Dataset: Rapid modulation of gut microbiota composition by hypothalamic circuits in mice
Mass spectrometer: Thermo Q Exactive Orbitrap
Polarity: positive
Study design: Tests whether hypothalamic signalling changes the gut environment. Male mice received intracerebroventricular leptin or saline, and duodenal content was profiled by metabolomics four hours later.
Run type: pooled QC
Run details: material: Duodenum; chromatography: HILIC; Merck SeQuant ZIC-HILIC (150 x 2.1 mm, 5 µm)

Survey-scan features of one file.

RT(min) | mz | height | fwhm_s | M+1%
22.36 | 60.045 | 2.1e5 | 77 | -
22.36 | 123.971 | 2.0e4 | 126 | -
22.47 | 118.086 | 7.9e5 | 35 | -
22.47 | 108.057 | 8.5e4 | 13 | -
22.47 | 152.059 | 2.3e4 | 87 | -
22.52 | 96.057 | 4.1e4 | 45 | -
22.52 | 230.175 | 2.0e4 | 125 | -
22.52 | 174.938 | 2.0e4 | 151 | -
22.58 | 283.103 | 2.0e4 | 35 | -
22.63 | 114.099 | 2.7e4 | 293 | -
22.68 | 321.884 | 2.0e4 | 74 | -
22.74 | 114.071 | 5.5e4 | 26 | -
22.85 | 118.086 | 7.7e5 | 26 | -
22.85 | 141.113 | 4.6e5 | 22 | -
22.85 | 76.039 | 3.9e5 | 42 | -
22.85 | 66.034 | 1.8e5 | 64 | -
22.85 | 174.953 | 3.0e4 | 386 | -
22.85 | 257.934 | 2.5e4 | 155 | -
22.85 | 216.006 | 2.3e4 | 132 | -
22.85 | 180.022 | 2.1e4 | 161 | -
22.90 | 84.057 | 3.3e5 | 26 | -
22.90 | 83.080 | 1.1e5 | 52 | -
22.90 | 83.040 | 9.2e4 | 64 | -
22.90 | 132.987 | 4.0e4 | 174 | -
22.90 | 215.980 | 3.3e4 | 158 | -
22.90 | 150.091 | 2.4e4 | 547 | -
22.90 | 148.935 | 2.4e4 | 39 | -
22.90 | 184.933 | 2.2e4 | 48 | -
22.90 | 205.097 | 2.1e4 | 45 | -
22.90 | 328.915 | 2.0e4 | 48 | -
22.95 | 196.097 | 2.3e4 | 29 | -
23.06 | 164.930 | 2.1e4 | 74 | -
23.11 | 208.918 | 1.2e5 | 151 | -
23.11 | 160.133 | 3.4e4 | 74 | -
23.11 | 96.057 | 3.1e4 | 35 | -
23.11 | 233.912 | 2.1e4 | 52 | -
23.11 | 216.159 | 2.1e4 | 61 | -
23.11 | 611.542 | 2.0e4 | 129 | -
23.17 | 118.086 | 8.3e5 | 26 | -
23.17 | 136.062 | 5.1e5 | 52 | -
23.17 | 141.113 | 4.7e5 | 52 | -
23.17 | 148.993 | 4.6e5 | 167 | -
23.17 | 171.149 | 4.4e5 | 829 | -
23.17 | 76.039 | 3.8e5 | 77 | -
23.17 | 84.057 | 3.6e5 | 16 | -
23.17 | 150.058 | 2.9e5 | 74 | -
23.17 | 192.944 | 2.8e5 | 151 | -
23.17 | 72.081 | 2.0e5 | 84 | -
23.17 | 151.096 | 1.9e5 | 460 | -
23.17 | 83.081 | 1.3e5 | 58 | -
23.17 | 165.925 | 1.1e5 | 158 | -
23.17 | 142.948 | 7.9e4 | 161 | -
23.17 | 277.922 | 7.9e4 | 90 | -
23.17 | 124.076 | 7.5e4 | 222 | -
23.17 | 178.123 | 6.4e4 | 524 | -
23.17 | 135.003 | 5.8e4 | 174 | -
23.17 | 250.903 | 5.7e4 | 129 | -
23.17 | 293.896 | 4.1e4 | 90 | -
23.17 | 227.925 | 3.9e4 | 164 | -
23.17 | 167.922 | 3.5e4 | 148 | -
23.17 | 230.915 | 3.3e4 | 161 | -
23.17 | 202.144 | 3.2e4 | 428 | -
23.17 | 182.139 | 3.2e4 | 119 | -
23.17 | 166.123 | 2.9e4 | 155 | -
23.17 | 139.915 | 2.8e4 | 151 | -
23.17 | 226.951 | 2.6e4 | 142 | -
23.17 | 396.310 | 2.6e4 | 45 | -
23.17 | 522.515 | 2.6e4 | 87 | -
23.17 | 134.966 | 2.5e4 | 155 | -
23.17 | 335.879 | 2.4e4 | 29 | -
23.22 | 108.057 | 9.5e4 | 61 | -
23.22 | 243.941 | 3.7e4 | 158 | -
23.22 | 181.899 | 3.5e4 | 158 | -
23.22 | 96.922 | 2.9e4 | 158 | -
23.22 | 266.877 | 2.6e4 | 135 | -
23.22 | 164.967 | 2.0e4 | 19 | -
23.27 | 142.939 | 4.2e4 | 68 | -
23.33 | 191.928 | 3.0e4 | 155 | -
23.33 | 196.004 | 2.2e4 | 113 | -
23.33 | 164.920 | 2.1e4 | 55 | -
23.38 | 123.941 | 2.5e5 | 161 | -
23.38 | 218.981 | 2.9e4 | 42 | -
23.38 | 183.965 | 2.6e4 | 151 | -
23.38 | 635.543 | 2.3e4 | 309 | -
23.38 | 636.554 | 2.0e4 | 97 | -
23.44 | 81.047 | 8.9e4 | 29 | -
23.44 | 96.057 | 3.3e4 | 29 | -
23.54 | 123.055 | 3.9e5 | 52 | -
23.54 | 238.099 | 5.9e4 | 502 | -
23.54 | 146.060 | 2.1e4 | 87 | -
23.54 | 240.096 | 2.0e4 | 174 | -
23.60 | 118.086 | 7.9e5 | 29 | -
23.60 | 213.942 | 3.7e4 | 48 | -
23.65 | 226.012 | 5.4e5 | 42 | 9
23.65 | 201.976 | 3.0e5 | 77 | -
23.65 | 181.014 | 2.3e5 | 48 | -
23.65 | 243.002 | 1.6e5 | 58 | -
23.65 | 203.971 | 1.2e5 | 51 | -
23.65 | 215.984 | 1.0e5 | 45 | -
23.65 | 244.997 | 7.4e4 | 45 | -
23.65 | 217.979 | 5.4e4 | 58 | -
23.65 | 143.958 | 4.8e4 | 45 | -
23.65 | 330.915 | 4.4e4 | 35 | -
23.65 | 158.154 | 4.2e4 | 370 | -
23.65 | 252.973 | 3.5e4 | 45 | -
23.65 | 202.994 | 3.3e4 | 42 | -
23.65 | 230.005 | 3.0e4 | 32 | -
23.65 | 272.962 | 2.7e4 | 16 | -
23.65 | 143.981 | 2.5e4 | 45 | -
23.65 | 112.018 | 2.5e4 | 39 | -
23.65 | 163.133 | 2.3e4 | 58 | -
23.65 | 351.901 | 2.2e4 | 29 | -
23.65 | 261.930 | 2.1e4 | 32 | -
23.65 | 283.103 | 2.0e4 | 106 | -
23.71 | 199.001 | 5.8e5 | 42 | 6
23.71 | 139.988 | 4.9e5 | 45 | 5
23.71 | 183.010 | 8.8e4 | 45 | -
23.71 | 211.946 | 8.5e4 | 48 | -
23.71 | 111.020 | 6.7e4 | 39 | -
23.71 | 188.978 | 6.7e4 | 42 | -
23.71 | 182.022 | 6.7e4 | 39 | -
23.71 | 131.533 | 6.6e4 | 42 | -
23.71 | 140.996 | 5.0e4 | 45 | -
23.71 | 332.916 | 4.5e4 | 19 | -
23.71 | 238.907 | 4.0e4 | 42 | -
23.71 | 334.911 | 3.2e4 | 29 | -
23.71 | 269.963 | 3.1e4 | 42 | -
23.71 | 160.985 | 2.7e4 | 42 | -
23.71 | 184.018 | 2.4e4 | 42 | -
23.76 | 83.050 | 3.1e4 | 126 | -
23.81 | 174.957 | 5.1e4 | 48 | -
23.81 | 98.961 | 2.2e4 | 48 | -
23.87 | 72.081 | 2.2e5 | 39 | -
23.87 | 83.040 | 1.3e5 | 39 | -
23.87 | 157.974 | 3.2e4 | 35 | -
23.87 | 145.954 | 2.3e4 | 35 | -
23.87 | 210.133 | 2.0e4 | 312 | -
23.92 | 132.531 | 2.2e4 | 35 | -
24.03 | 118.086 | 6.8e5 | 13 | -
24.03 | 74.060 | 6.4e5 | 32 | -
24.03 | 123.055 | 4.0e5 | 22 | -
24.03 | 172.152 | 5.4e4 | 460 | -
24.03 | 259.934 | 2.8e4 | 84 | -
24.08 | 141.113 | 4.4e5 | 16 | -
24.08 | 638.571 | 3.3e4 | 357 | -
24.08 | 240.903 | 2.0e4 | 32 | -
24.13 | 168.123 | 1.8e5 | 476 | -
24.13 | 96.057 | 3.0e4 | 19 | -
24.13 | 138.043 | 2.1e4 | 97 | -
24.51 | 74.060 | 5.5e5 | 29 | -
24.51 | 136.062 | 5.2e5 | 52 | -
24.51 | 141.113 | 4.2e5 | 55 | -
24.51 | 123.055 | 3.2e5 | 26 | -
24.51 | 62.060 | 2.2e5 | 106 | -
24.51 | 295.226 | 3.9e4 | 13 | -
24.51 | 170.117 | 3.0e4 | 165 | -
24.51 | 353.268 | 2.8e4 | 39 | -
24.51 | 224.185 | 2.6e4 | 58 | -
24.51 | 208.133 | 2.3e4 | 187 | -
24.56 | 79.990 | 5.1e5 | 36 | -
24.56 | 84.057 | 3.9e5 | 19 | -
24.56 | 83.046 | 2.3e4 | 39 | -
24.56 | 268.980 | 2.2e4 | 110 | -
24.56 | 114.072 | 2.1e4 | 23 | -
24.56 | 201.073 | 2.0e4 | 271 | -
24.67 | 123.085 | 1.6e5 | 762 | -
24.67 | 82.053 | 6.4e4 | 29 | -
24.67 | 634.540 | 5.5e4 | 457 | 40
24.67 | 96.057 | 4.1e4 | 42 | -
24.67 | 132.003 | 3.5e4 | 58 | -
24.67 | 112.076 | 2.7e4 | 177 | -
24.67 | 136.112 | 2.6e4 | 264 | -
24.67 | 522.515 | 2.3e4 | 81 | -
24.67 | 156.065 | 2.1e4 | 177 | -
24.67 | 216.196 | 2.1e4 | 52 | -
24.67 | 209.138 | 2.1e4 | 90 | -
24.67 | 396.310 | 2.1e4 | 77 | -
24.67 | 222.112 | 2.0e4 | 45 | -
24.67 | 207.159 | 2.0e4 | 81 | -
24.72 | 118.086 | 8.4e5 | 29 | -
24.72 | 67.042 | 3.4e5 | 206 | -
24.72 | 72.081 | 2.2e5 | 39 | -
24.72 | 108.057 | 1.0e5 | 78 | -
24.72 | 95.024 | 3.3e4 | 807 | -
24.72 | 116.082 | 2.1e4 | 142 | -
24.78 | 123.055 | 3.5e5 | 39 | -
24.78 | 81.065 | 3.9e4 | 90 | -
24.78 | 183.975 | 2.2e4 | 84 | -
24.83 | 225.207 | 1.1e5 | 71 | -
24.83 | 425.337 | 2.5e4 | 129 | -
24.83 | 310.310 | 2.3e4 | 200 | -
24.89 | 60.045 | 2.2e5 | 142 | -
25.05 | 154.072 | 3.0e4 | 174 | -
25.10 | 79.990 | 4.7e5 | 20 | -
25.10 | 76.039 | 3.5e5 | 68 | -
25.10 | 124.076 | 7.2e4 | 26 | -
25.16 | 118.086 | 8.1e5 | 36 | -
25.16 | 88.076 | 8.1e5 | 29 | -
25.16 | 141.113 | 3.7e5 | 39 | -
25.16 | 72.081 | 2.3e5 | 16 | -
25.16 | 142.948 | 6.6e4 | 171 | -
25.16 | 114.062 | 5.3e4 | 45 | -
25.16 | 142.939 | 3.0e4 | 167 | -
25.16 | 196.004 | 2.1e4 | 167 | -
25.21 | 198.004 | 2.3e4 | 49 | -
25.21 | 159.113 | 2.0e4 | 52 | -
25.37 | 82.053 | 5.3e4 | 42 | -
25.37 | 227.925 | 3.2e4 | 138 | -
25.37 | 662.570 | 2.7e4 | 309 | -
25.37 | 83.045 | 2.5e4 | 38 | -
25.37 | 353.268 | 2.4e4 | 23 | -
25.43 | 94.053 | 4.0e5 | 508 | -
25.48 | 130.159 | 9.8e5 | 26 | -
25.48 | 79.990 | 4.6e5 | 16 | -
25.48 | 123.055 | 3.5e5 | 32 | -
25.48 | 114.062 | 5.5e4 | 58 | -
25.48 | 195.993 | 3.7e4 | 180 | -
25.48 | 83.069 | 3.3e4 | 55 | -
25.53 | 84.057 | 4.5e5 | 77 | -
25.53 | 76.039 | 4.1e5 | 19 | -
25.53 | 74.060 | 3.9e5 | 16 | -
25.53 | 108.057 | 8.5e4 | 26 | -
25.53 | 190.020 | 2.0e4 | 16 | -
25.59 | 83.081 | 1.4e5 | 16 | -
25.64 | 88.076 | 7.1e5 | 16 | -
25.64 | 60.045 | 2.3e5 | 26 | -
25.64 | 226.936 | 6.2e4 | 199 | -
25.64 | 135.079 | 2.6e4 | 29 | -
25.69 | 130.086 | 7.7e5 | 19 | -
25.69 | 114.070 | 4.5e4 | 77 | -
25.69 | 81.026 | 4.0e4 | 22 | -
25.69 | 223.884 | 2.4e4 | 42 | -
25.75 | 72.081 | 2.3e5 | 32 | -
25.80 | 82.048 | 7.1e5 | 35 | -
25.85 | 69.045 | 1.1e5 | 80 | -
25.85 | 198.004 | 2.3e4 | 109 | -
25.91 | 136.062 | 7.2e5 | 71 | -
25.91 | 74.060 | 4.3e5 | 32 | -
25.91 | 60.045 | 2.3e5 | 16 | -
25.91 | 66.034 | 2.2e5 | 184 | -
25.91 | 83.080 | 1.6e5 | 42 | -
25.91 | 82.053 | 6.1e4 | 29 | -
25.91 | 183.985 | 2.2e4 | 116 | -
25.91 | 109.076 | 2.1e4 | 48 | -
25.96 | 118.086 | 8.3e5 | 55 | -
25.96 | 150.058 | 4.0e5 | 286 | -
25.96 | 76.039 | 3.4e5 | 39 | -
25.96 | 72.081 | 2.7e5 | 16 | -
25.96 | 148.097 | 1.1e5 | 16 | -
25.96 | 108.057 | 9.5e4 | 26 | -
25.96 | 144.065 | 6.4e4 | 19 | -
25.96 | 114.071 | 5.2e4 | 22 | -
25.96 | 124.076 | 5.2e4 | 35 | -
25.96 | 180.102 | 5.0e4 | 26 | -
25.96 | 110.054 | 4.3e4 | 373 | -
25.96 | 250.972 | 4.3e4 | 203 | -
25.96 | 208.119 | 4.1e4 | 196 | -
25.96 | 348.310 | 2.9e4 | 395 | -
25.96 | 229.154 | 2.7e4 | 110 | -
25.96 | 106.039 | 2.7e4 | 141 | -
25.96 | 173.092 | 2.6e4 | 479 | -
25.96 | 183.897 | 2.2e4 | 148 | -
25.96 | 283.103 | 2.0e4 | 103 | -
26.01 | 79.990 | 5.2e5 | 32 | -
26.01 | 141.113 | 3.9e5 | 35 | -
26.01 | 67.042 | 3.5e5 | 67 | -
26.01 | 277.922 | 9.3e4 | 164 | -
26.01 | 252.900 | 3.3e4 | 177 | -
26.01 | 144.138 | 2.3e4 | 35 | -
26.01 | 100.050 | 2.0e4 | 93 | -
26.17 | 94.053 | 4.5e5 | 38 | -
26.17 | 124.076 | 5.2e4 | 13 | -
26.23 | 81.042 | 1.2e5 | 39 | -
26.28 | 83.058 | 3.8e5 | 35 | -
26.28 | 362.899 | 2.6e4 | 154 | -
26.28 | 276.863 | 2.1e4 | 42 | -
26.28 | 95.035 | 2.1e4 | 103 | -
26.28 | 308.091 | 2.0e4 | 74 | -
26.34 | 130.159 | 8.4e5 | 19 | -
26.34 | 84.057 | 5.2e5 | 26 | -
26.34 | 79.990 | 4.7e5 | 19 | -
26.34 | 108.068 | 4.6e5 | 116 | -
26.34 | 192.944 | 3.6e5 | 206 | -
26.34 | 123.055 | 3.3e5 | 61 | -
26.34 | 74.060 | 3.0e5 | 148 | -
26.34 | 60.081 | 2.5e5 | 717 | 8
26.34 | 60.045 | 2.3e5 | 26 | -
26.34 | 66.034 | 2.1e5 | 29 | -
26.34 | 181.899 | 5.7e4 | 167 | -
26.34 | 122.060 | 5.3e4 | 357 | -
26.34 | 267.962 | 5.1e4 | 199 | -
26.34 | 301.885 | 3.1e4 | 119 | -
26.34 | 134.966 | 3.1e4 | 196 | -
26.34 | 233.971 | 2.6e4 | 103 | -
26.34 | 277.910 | 2.3e4 | 87 | -
26.34 | 299.912 | 2.1e4 | 64 | -
26.34 | 522.515 | 2.0e4 | 51 | -
26.39 | 94.053 | 4.6e5 | 61 | -
26.39 | 167.922 | 5.0e4 | 193 | -
26.39 | 223.884 | 3.0e4 | 122 | -
26.39 | 110.071 | 2.6e4 | 58 | -
26.39 | 116.082 | 2.1e4 | 122 | -
26.49 | 148.993 | 7.2e5 | 219 | 3
26.49 | 79.990 | 4.8e5 | 273 | -
26.49 | 76.039 | 3.6e5 | 55 | -
26.49 | 83.080 | 1.9e5 | 23 | -
26.49 | 240.943 | 8.3e4 | 234 | -
26.49 | 183.965 | 2.7e4 | 180 | -
26.49 | 205.097 | 2.2e4 | 158 | -
26.49 | 156.102 | 2.1e4 | 35 | -
26.49 | 268.874 | 2.1e4 | 32 | -
26.55 | 118.086 | 8.4e5 | 16 | -
26.55 | 164.967 | 3.3e4 | 170 | -
26.55 | 159.124 | 2.4e4 | 68 | -
26.60 | 208.918 | 1.8e5 | 209 | -
26.60 | 250.903 | 7.8e4 | 190 | -
26.60 | 293.896 | 7.0e4 | 190 | -
26.60 | 82.053 | 5.4e4 | 13 | -
26.60 | 234.956 | 2.4e4 | 68 | -
26.66 | 83.058 | 4.1e5 | 39 | -
26.66 | 266.877 | 4.1e4 | 132 | -
26.66 | 153.102 | 2.0e4 | 51 | -
26.71 | 125.939 | 3.8e4 | 128 | -
26.71 | 242.940 | 2.5e4 | 138 | -
26.76 | 132.102 | 9.9e5 | 61 | -
26.76 | 118.086 | 8.9e5 | 26 | -
26.76 | 136.062 | 6.4e5 | 74 | -
26.76 | 84.066 | 6.6e4 | 16 | -
26.76 | 124.076 | 6.4e4 | 42 | -
26.76 | 229.154 | 3.0e4 | 51 | -
26.76 | 215.139 | 2.7e4 | 23 | -
26.76 | 192.102 | 2.4e4 | 39 | -
26.76 | 140.107 | 2.2e4 | 80 | -
26.76 | 158.922 | 2.2e4 | 125 | -
26.82 | 162.112 | 3.0e4 | 109 | -
26.87 | 96.064 | 4.3e5 | 71 | -
26.87 | 66.034 | 2.3e5 | 45 | -
26.87 | 225.881 | 2.4e4 | 64 | -
26.98 | 84.057 | 5.1e5 | 23 | -
26.98 | 88.039 | 3.2e5 | 193 | -
26.98 | 81.025 | 5.4e4 | 35 | -
27.03 | 130.159 | 7.9e5 | 16 | -
27.03 | 165.925 | 1.4e5 | 219 | -
27.03 | 82.053 | 6.8e4 | 26 | -
27.19 | 137.046 | 9.2e5 | 38 | -
27.19 | 123.055 | 2.9e5 | 29 | -
27.19 | 114.070 | 3.8e4 | 32 | -
27.19 | 396.310 | 2.6e4 | 167 | -
27.19 | 100.050 | 2.0e4 | 26 | -
27.24 | 118.086 | 8.6e5 | 29 | -
27.24 | 84.081 | 6.6e5 | 35 | -
27.24 | 84.057 | 5.2e5 | 16 | -
27.24 | 82.053 | 8.3e4 | 13 | -
27.24 | 199.917 | 5.7e4 | 208 | -
27.24 | 134.045 | 2.5e4 | 148 | -
27.24 | 90.094 | 2.2e4 | 19 | -
27.30 | 182.092 | 2.9e4 | 48 | -
27.35 | 215.984 | 3.2e4 | 32 | -
27.35 | 305.805 | 2.1e4 | 119 | -
27.35 | 225.015 | 2.1e4 | 16 | -
27.35 | 183.984 | 2.0e4 | 99 | -
27.40 | 76.039 | 3.7e5 | 35 | -
27.40 | 205.097 | 2.0e4 | 35 | -
27.46 | 130.159 | 8.3e5 | 90 | -
27.46 | 88.076 | 5.4e5 | 42 | -
27.46 | 91.095 | 1.1e5 | 729 | -
27.46 | 121.974 | 1.0e5 | 254 | -
27.46 | 122.060 | 5.6e4 | 58 | -
27.46 | 165.102 | 3.5e4 | 80 | -
27.46 | 274.866 | 3.1e4 | 125 | -
27.46 | 224.892 | 2.6e4 | 225 | -
27.46 | 134.071 | 2.4e4 | 383 | -
27.46 | 441.340 | 2.3e4 | 260 | -
27.51 | 108.068 | 5.9e5 | 80 | -
27.51 | 66.034 | 2.3e5 | 19 | -
27.51 | 83.081 | 1.7e5 | 38 | -
27.51 | 108.057 | 1.0e5 | 100 | -
27.51 | 82.053 | 8.9e4 | 19 | -
27.51 | 257.934 | 5.1e4 | 218 | -
27.51 | 81.065 | 5.1e4 | 54 | -
27.51 | 171.993 | 3.6e4 | 221 | -
27.51 | 157.006 | 2.6e4 | 224 | -
27.51 | 98.919 | 2.5e4 | 48 | -
27.51 | 297.119 | 2.5e4 | 26 | -
27.51 | 104.037 | 2.3e4 | 199 | -
27.57 | 123.055 | 3.5e5 | 35 | -
27.57 | 141.102 | 8.9e4 | 228 | -
27.57 | 81.050 | 3.0e4 | 22 | -
27.57 | 121.065 | 2.2e4 | 19 | -
27.57 | 159.113 | 2.2e4 | 61 | -
27.62 | 118.086 | 9.5e5 | 19 | -
27.62 | 136.062 | 5.8e5 | 38 | -
27.62 | 124.076 | 5.7e4 | 29 | -
27.62 | 152.058 | 4.3e4 | 70 | -
27.62 | 295.226 | 2.8e4 | 144 | -
27.62 | 182.139 | 2.6e4 | 26 | -
27.67 | 222.135 | 3.1e4 | 141 | -
27.67 | 200.996 | 2.2e4 | 38 | -
27.67 | 208.133 | 2.1e4 | 48 | -
27.67 | 201.914 | 2.0e4 | 45 | -
